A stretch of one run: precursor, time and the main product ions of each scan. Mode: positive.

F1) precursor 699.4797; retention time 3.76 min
intense [above 30% of base peak]	361.2341; 261.1822
moderate [5-30%]	362.2374; 359.2181; 262.1858; 243.1721; 343.2233
faint [below 5%]	285.1827; 363.2416

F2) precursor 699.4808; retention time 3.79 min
intense [above 30% of base peak]	361.2351; 261.1826
moderate [5-30%]	362.2383; 359.2191; 243.1713; 344.2314; 343.2237
faint [below 5%]	285.1817; 363.2416; 360.2214

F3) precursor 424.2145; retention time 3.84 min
intense [above 30% of base peak]	424.2131
moderate [5-30%]	140.0540; 218.1036; 168.0462; 136.0772; 196.0803; 138.0353; 150.0871; 111.0419; 162.0913; 360.1862; 356.1700; 97.0096; 168.0841

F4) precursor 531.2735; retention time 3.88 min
intense [above 30% of base peak]	119.0852; 531.2768
moderate [5-30%]	120.0880; 263.1255; 133.0642; 264.1319; 135.0806; 397.2033; 411.1743; 279.1262; 136.0843; 145.1040; 307.1135; 235.1503

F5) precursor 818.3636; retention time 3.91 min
intense [above 30% of base peak]	437.1939; 404.1595
moderate [5-30%]	438.1975; 406.1576; 405.1642; 318.1249; 160.0728; 119.0845
faint [below 5%]	320.1194; 332.1382

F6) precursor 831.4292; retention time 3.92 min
intense [above 30% of base peak]	437.1929; 438.1982
moderate [5-30%]	453.1680; 417.2239; 439.1953; 404.1588
faint [below 5%]	420.1351; 454.1776

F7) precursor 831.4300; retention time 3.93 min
intense [above 30% of base peak]	437.1938
moderate [5-30%]	438.1967; 417.2225; 453.1662
faint [below 5%]	439.1988

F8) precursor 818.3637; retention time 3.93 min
intense [above 30% of base peak]	437.1931; 404.1581
moderate [5-30%]	438.1957; 406.1586; 405.1599; 415.2079; 160.0722; 332.1386; 439.1943; 235.0729; 416.2146; 318.1222
faint [below 5%]	320.1369

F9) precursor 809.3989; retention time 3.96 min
intense [above 30% of base peak]	437.1927; 438.1985
moderate [5-30%]	417.2224; 439.1960
faint [below 5%]	415.2085; 453.1698

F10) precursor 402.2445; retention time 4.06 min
intense [above 30% of base peak]	402.2450
moderate [5-30%]	166.0662; 140.0529; 370.2223; 136.0323
faint [below 5%]	359.2223; 141.0641; 99.0292; 306.1227; 371.2169

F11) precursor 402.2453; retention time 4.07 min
intense [above 30% of base peak]	402.2452
moderate [5-30%]	260.1451; 180.0841; 371.2258; 318.1199; 370.2169; 332.1320; 359.2156
faint [below 5%]	372.2199; 323.1841; 137.0523; 177.0718

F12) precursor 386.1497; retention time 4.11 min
intense [above 30% of base peak]	386.1494
faint [below 5%]	154.9809; 136.9724; 160.0726; 358.1523

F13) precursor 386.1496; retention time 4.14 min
intense [above 30% of base peak]	386.1488
faint [below 5%]	160.0716; 200.1017

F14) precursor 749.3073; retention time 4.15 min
intense [above 30% of base peak]	386.1486; 388.1462
moderate [5-30%]	387.1526; 389.1474

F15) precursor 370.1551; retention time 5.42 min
intense [above 30% of base peak]	370.1536

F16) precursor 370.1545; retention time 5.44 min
intense [above 30% of base peak]	370.1536
moderate [5-30%]	159.1146; 336.1922

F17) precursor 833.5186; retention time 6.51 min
intense [above 30% of base peak]	429.2624; 369.2418; 367.2254
moderate [5-30%]	427.2458; 370.2438; 430.2648; 368.2275; 309.2188; 428.2493; 307.2031

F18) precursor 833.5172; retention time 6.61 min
intense [above 30% of base peak]	369.2404; 367.2240; 429.2608; 427.2478; 368.2279; 370.2412
moderate [5-30%]	430.2643; 428.2473; 307.2028; 309.2225; 267.2101
faint [below 5%]	308.2029; 243.2131; 431.2624

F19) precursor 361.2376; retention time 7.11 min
intense [above 30% of base peak]	361.2403; 152.0541
moderate [5-30%]	105.0712; 328.2108; 359.1733; 139.0431; 140.0529; 99.0279; 277.2238; 149.0414

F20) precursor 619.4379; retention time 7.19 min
intense [above 30% of base peak]	540.0070; 619.4417; 478.0025; 393.9652; 455.9858; 457.9900; 254.0975; 229.9282; 274.9285; 558.0344

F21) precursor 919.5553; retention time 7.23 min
intense [above 30% of base peak]	471.2726; 351.2290; 472.2747; 411.2493; 291.2092
moderate [5-30%]	352.2320; 292.2101; 412.2500; 473.2786; 269.2263

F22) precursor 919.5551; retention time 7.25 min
intense [above 30% of base peak]	471.2723; 351.2303; 411.2511
moderate [5-30%]	291.2079; 472.2734; 352.2316; 412.2542; 269.2292; 292.2132
faint [below 5%]	473.2719

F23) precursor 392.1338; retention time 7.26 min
intense [above 30% of base peak]	392.1332; 390.1356
moderate [5-30%]	149.0183

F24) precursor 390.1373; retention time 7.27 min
intense [above 30% of base peak]	390.1374
faint [below 5%]	354.1589; 159.1188

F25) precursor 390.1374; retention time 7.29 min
intense [above 30% of base peak]	390.1367
faint [below 5%]	354.1554; 387.2580; 149.0246; 269.2284; 311.2575

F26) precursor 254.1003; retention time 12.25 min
intense [above 30% of base peak]	172.0965
moderate [5-30%]	254.0982; 173.0992; 194.0771
faint [below 5%]	186.1163

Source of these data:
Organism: Cyanobacteria
Mass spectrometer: maXis
Data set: Cyanobacteria Plate 32 33 34
